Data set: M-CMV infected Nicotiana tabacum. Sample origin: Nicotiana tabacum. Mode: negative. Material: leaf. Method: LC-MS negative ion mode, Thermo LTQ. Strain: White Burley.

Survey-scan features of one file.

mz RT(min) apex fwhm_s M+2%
610.2 5.77 3.6e3 6 -
750.8 5.77 3.5e3 6 -
694.2 5.77 2.9e3 4 -
715.2 5.77 2.6e3 3 -
383.4 5.77 2.4e3 5 -
408.7 5.77 1.9e3 8 -
439.7 5.77 1.7e3 6 -
215.1 5.77 1.6e3 7 -
864.1 5.77 6.0e3 7 -
295.5 5.77 5.4e3 3 -
125.0 5.77 3.3e3 3 -
546.8 5.77 2.7e3 4 -
795.2 5.77 2.7e3 6 -
614.8 5.77 2.5e3 5 -
600.2 5.77 1.8e3 5 -
443.4 5.78 4.1e3 2 -
505.1 5.78 3.4e3 4 -
181.2 5.78 3.2e3 6 -
175.1 5.78 3.0e3 6 -
692.6 5.78 2.7e3 9 -
965.9 5.78 2.7e3 2 -
942.5 5.78 2.6e3 3 -
525.4 5.78 2.4e3 4 -
813.7 5.78 2.0e3 5 -
168.1 5.78 2.0e3 23 -
898.2 5.78 1.7e3 2 -
480.6 5.78 1.4e3 4 -
676.7 5.79 5.6e3 5 -
939.9 5.79 4.9e3 2 -
672.4 5.79 2.1e3 4 -
935.4 5.79 2.1e3 3 -
411.7 5.79 3.4e3 3 -
386.7 5.79 2.9e3 3 -
625.4 5.79 2.7e3 4 -
340.5 5.79 2.5e3 4 -
503.7 5.79 1.9e3 4 -
339.4 5.80 5.0e3 5 -
314.4 5.80 4.4e3 4 -
679.2 5.80 3.7e3 8 -
387.3 5.80 3.0e3 4 -
